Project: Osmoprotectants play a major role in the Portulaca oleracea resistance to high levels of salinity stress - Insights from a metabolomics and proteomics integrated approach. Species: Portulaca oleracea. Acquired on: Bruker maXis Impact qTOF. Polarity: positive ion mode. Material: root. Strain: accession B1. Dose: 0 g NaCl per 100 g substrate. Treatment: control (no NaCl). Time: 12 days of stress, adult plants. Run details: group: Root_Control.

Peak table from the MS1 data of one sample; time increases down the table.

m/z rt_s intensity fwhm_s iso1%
315.157 189 1.0e3 17 -
360.323 189 8.5e2 11 -
601.442 190 1.1e3 9 -
940.523 190 7.1e2 4 -
692.521 190 1.3e3 16 -
926.163 190 9.0e2 3 -
406.329 190 7.6e2 12 -
492.838 191 1.0e3 5 -
617.416 191 9.3e2 7 -
455.315 191 8.6e2 4 -
388.254 192 1.3e3 54 -
693.523 192 7.4e2 3 -
465.313 192 7.4e2 3 -
300.929 192 8.8e2 3 -
368.425 192 7.3e2 7 -
720.192 193 1.2e3 4 -
960.661 193 1.0e3 19 -
411.361 193 9.8e2 9 -
378.900 193 8.7e2 37 -
965.617 193 1.2e3 9 -
336.929 193 1.0e3 7 -
770.577 193 7.8e2 5 -
471.867 193 7.3e2 5 -
379.013 193 6.9e2 4 -
373.933 194 9.8e2 12 -
681.492 194 8.8e2 3 -
797.912 194 7.2e2 5 -
362.865 194 8.5e2 12 -
1042.242 194 7.0e2 3 -
916.604 194 7.0e2 7 -
836.271 195 9.0e2 4 -
700.507 195 7.2e2 4 -
359.315 195 6.8e2 6 -
810.601 195 1.1e3 7 -
549.404 195 7.6e2 5 -
492.879 195 7.1e2 3 -
788.627 195 6.9e2 4 -
816.922 196 9.2e2 5 -
739.534 196 8.3e2 6 -
372.319 196 9.7e2 15 -
1012.723 196 7.6e2 5 -
509.453 196 7.1e2 7 -
604.835 197 1.0e3 7 -
483.344 197 9.1e2 16 -
490.860 197 1.1e3 21 -
954.683 197 8.9e2 17 83
297.242 198 7.7e2 3 -
295.921 198 1.2e3 21 -
509.848 198 9.6e2 52 -
752.036 198 8.7e2 3 -
910.644 199 1.2e3 5 -
294.877 199 7.2e2 6 -
561.413 199 7.2e2 6 -
915.599 199 1.3e3 9 -
444.412 199 9.9e2 7 -
354.283 199 9.6e2 10 -
406.329 199 8.9e2 9 -
984.705 200 7.0e2 7 -
661.810 200 8.7e2 3 -
306.854 200 7.5e2 5 -
719.856 200 7.2e2 7 -
777.894 201 8.1e2 5 -
1222.988 201 8.1e2 5 -
1013.729 201 8.0e2 4 -
308.193 201 7.5e2 12 -
327.077 202 8.2e2 6 -
739.201 202 7.4e2 5 -
720.526 202 7.4e2 6 -
589.446 202 7.0e2 4 -
663.453 202 1.0e3 13 -
1012.720 202 7.6e2 11 -
372.883 203 1.0e3 6 -
926.160 203 9.4e2 7 -
490.862 203 8.5e2 2 -
436.277 204 9.7e2 33 -
838.598 205 1.0e3 21 -
936.662 205 1.0e3 8 61
495.829 205 9.2e2 3 -
681.494 205 8.0e2 3 -
397.273 205 7.4e2 7 -
426.437 205 7.0e2 6 -
430.912 205 1.3e3 3 -
836.269 206 9.4e2 5 -
855.620 206 7.4e2 3 -
479.443 206 1.2e3 14 47
442.462 206 7.3e2 4 -
549.406 207 6.8e2 3 -
797.910 207 8.9e2 3 -
551.632 208 1.2e3 7 -
751.535 208 8.9e2 15 -
344.228 209 1.2e3 93 -
896.640 209 9.8e2 28 -
360.323 209 7.1e2 3 -
770.568 209 1.1e3 15 -
882.661 209 1.1e3 11 -
353.266 209 9.9e2 20 -
681.160 209 7.7e2 6 -
739.508 210 1.1e3 10 -
720.189 210 8.6e2 14 -
816.592 210 1.1e3 9 -
860.681 210 9.5e2 8 -
479.385 211 1.0e3 6 -
482.368 211 9.8e2 4 -
623.030 211 9.3e2 28 -
778.231 211 7.9e2 17 -
359.316 211 7.1e2 6 -
662.148 211 1.0e3 8 -
425.398 211 9.0e2 7 -
455.314 211 8.8e2 3 -
1042.245 211 7.5e2 5 -
839.099 211 7.2e2 10 -
302.145 211 7.0e2 6 -
495.833 212 1.3e3 7 -
809.577 212 1.1e3 52 -
377.325 212 9.4e2 13 -
300.896 213 1.0e3 11 -
330.176 213 8.2e2 3 -
693.492 213 7.1e2 5 -
439.392 213 9.7e2 9 -
1042.746 213 8.1e2 7 -
797.578 213 7.7e2 14 -
752.035 213 7.6e2 7 -
604.834 213 7.3e2 7 -
758.883 214 1.2e3 46 -
438.379 214 1.2e3 17 -
523.863 214 1.1e3 110 -
340.259 214 7.3e2 3 -
486.306 215 1.1e3 42 -
735.595 215 1.0e3 8 -
758.221 215 7.6e2 5 -
362.864 215 6.9e2 9 -
849.542 215 1.2e3 4 -
489.808 215 8.2e2 4 -
959.963 215 7.6e2 9 -
954.684 216 8.4e2 24 -
796.524 216 1.1e3 13 79
373.933 216 9.7e2 13 -
378.900 216 7.4e2 3 -
297.242 216 7.3e2 13 -
430.913 217 9.9e2 10 -
867.618 217 8.3e2 20 116
354.283 218 8.7e2 7 -
331.922 218 8.4e2 9 -
360.324 218 7.3e2 4 -
526.431 218 6.9e2 5 -
461.363 218 9.2e2 7 -
739.534 218 7.2e2 6 85
306.893 219 9.0e2 9 -
925.659 219 8.2e2 16 -
778.232 219 8.8e2 3 -
300.931 220 9.2e2 5 -
1012.722 220 7.2e2 5 -
751.535 220 1.3e3 10 -
797.578 220 1.2e3 2 -
495.832 221 8.7e2 11 -
806.565 221 7.8e2 9 -
642.801 221 7.5e2 8 -
739.202 222 7.3e2 7 -
681.494 222 1.1e3 39 -
773.595 222 1.1e3 6 -
430.912 222 9.4e2 15 -
587.466 223 1.1e3 18 -
330.175 223 6.8e2 6 -
641.473 223 8.2e2 11 -
797.242 223 7.7e2 6 -
810.078 224 8.6e2 19 -
324.152 224 8.4e2 4 -
597.447 224 1.0e3 9 -
739.536 224 9.6e2 4 -
345.143 224 9.2e2 4 -
331.923 224 9.1e2 9 -
363.313 224 7.4e2 5 -
693.492 225 8.4e2 4 -
896.640 225 1.0e3 9 -
839.097 225 9.6e2 5 -
300.201 225 8.6e2 9 -
723.015 225 7.4e2 10 -
406.329 225 6.9e2 5 -
431.241 226 1.1e3 42 -
397.270 226 9.2e2 4 -
575.465 226 1.3e3 9 -
490.859 227 1.2e3 32 -
330.175 227 8.9e2 6 -
759.220 227 1.1e3 59 -
295.299 227 1.0e3 61 -
926.161 227 9.3e2 18 -
746.568 227 8.8e2 9 -
461.364 227 8.2e2 4 -
816.924 227 8.2e2 7 -
781.057 227 7.9e2 11 -
308.193 227 7.2e2 12 -
424.363 228 8.4e2 3 -
300.895 228 1.1e3 16 -
681.828 228 7.2e2 9 -
345.140 229 1.0e3 5 -
838.597 229 9.4e2 16 -
378.899 229 8.3e2 19 -
803.562 230 1.0e3 9 -
286.107 230 7.6e2 13 -
440.871 230 7.2e2 9 -
